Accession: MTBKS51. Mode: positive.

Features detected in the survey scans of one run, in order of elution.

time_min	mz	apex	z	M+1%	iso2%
0.10	143.965	4.3e1	-	-	-
0.14	182.975	3.1e1	-	-	-
0.33	145.933	3.9e1	-	-	-
0.36	186.963	3.9e1	-	-	-
0.36	135.949	3.7e1	-	-	-
0.36	142.962	3.4e1	-	-	-
0.39	118.946	4.1e1	-	-	-
0.47	145.932	3.4e1	-	-	-
0.52	145.935	4.9e1	-	-	-
0.52	158.006	6.3e1	-	-	-
0.53	186.964	4.9e1	-	-	-
0.58	142.968	3.0e1	-	-	-
0.59	135.948	3.4e1	-	-	-
0.65	142.965	3.1e1	-	-	-
0.66	186.964	4.1e1	-	-	-
0.66	118.944	3.4e1	-	-	-
0.67	112.114	4.5e1	-	-	-
0.69	129.141	5.1e1	-	-	-
0.70	100.027	7.2e1	-	-	-
0.70	255.944	5.0e1	-	-	-
0.70	147.174	3.0e1	-	-	-
0.71	384.933	7.1e1	-	-	-
0.71	105.006	5.4e1	-	-	-
0.71	216.954	4.5e1	-	-	-
0.71	129.024	4.3e1	-	-	-
0.72	640.894	1.2e2	1	60	-
0.72	202.976	9.3e1	-	-	-
0.72	638.896	8.8e1	-	-	-
0.72	382.936	8.4e1	-	-	-
0.72	222.912	7.9e1	-	-	-
0.72	184.967	7.6e1	-	-	-
0.72	410.930	6.6e1	-	-	-
0.72	151.954	5.6e1	-	-	-
0.72	270.952	5.3e1	-	-	-
0.72	133.001	5.2e1	-	-	-
0.72	383.938	5.2e1	-	-	-
0.72	414.884	5.0e1	-	-	-
0.72	656.876	4.9e1	-	-	-
0.72	105.966	4.7e1	-	-	-
0.72	226.907	4.2e1	-	-	-
0.72	556.869	4.1e1	-	-	-
0.72	110.269	4.0e1	-	-	-
0.72	526.915	3.9e1	-	-	-
0.72	130.019	3.7e1	-	-	-
0.73	149.959	1.1e2	-	-	-
0.73	183.968	7.2e1	-	-	-
0.73	267.934	5.7e1	-	-	-
0.73	296.949	3.8e1	-	-	-
0.73	429.856	3.1e1	-	-	-
0.74	214.919	6.7e1	-	-	-
0.74	224.908	4.7e1	-	-	-
0.74	153.955	4.2e1	-	-	-
0.74	107.964	3.2e1	-	-	-
0.77	209.014	1.2e2	-	-	-
0.79	462.777	1.1e2	-	-	-
0.79	1305.378	8.2e1	-	-	-
0.80	1131.456	9.7e1	-	-	-
0.80	207.897	9.5e1	-	-	-
0.80	1239.407	6.8e1	-	-	-
0.84	275.852	8.9e1	-	-	-
0.84	242.868	8.7e1	-	-	-
0.85	104.359	9.9e1	-	-	-
0.85	131.058	6.1e1	-	-	-
0.85	104.405	5.4e1	-	-	-
0.85	105.114	1.0e2	-	-	-
0.85	223.977	4.4e1	-	-	-
0.86	102.057	8.4e1	-	-	-
0.86	186.024	5.0e1	-	-	-
0.87	348.782	3.4e1	-	-	-
0.90	591.058	5.6e1	-	-	-
0.90	405.014	3.2e1	-	-	-
0.90	642.986	3.0e1	-	-	-
0.91	265.020	1.1e2	-	-	-
0.91	246.066	4.6e1	-	-	-
0.92	133.060	3.5e1	-	-	-
0.93	163.062	1.2e2	-	-	-
0.93	1543.397	1.2e2	-	-	-
0.93	725.212	1.0e2	-	-	-
0.93	580.165	9.2e1	-	-	-
0.93	489.198	9.0e1	-	-	-
0.93	1163.313	7.9e1	-	-	-
0.93	384.083	7.6e1	-	-	-
0.93	476.022	7.4e1	-	-	-
0.93	157.018	6.9e1	-	-	-
0.93	1006.251	6.7e1	-	-	-
0.93	652.241	6.6e1	-	-	-
0.93	462.194	6.1e1	-	-	-
0.93	475.184	5.3e1	-	-	-
0.93	106.052	4.4e1	-	-	-
0.93	225.014	3.6e1	-	-	-
0.93	741.172	3.1e1	-	-	-
0.94	738.168	1.0e2	-	-	-
0.94	115.042	8.8e1	-	-	-
0.94	377.056	7.6e1	-	-	-
0.94	189.043	7.6e1	-	-	-
0.94	358.107	6.9e1	-	-	-
0.94	310.101	6.9e1	-	-	-
0.94	836.142	6.3e1	-	-	-
0.94	197.051	5.9e1	-	-	-
0.94	1053.201	4.9e1	-	-	-
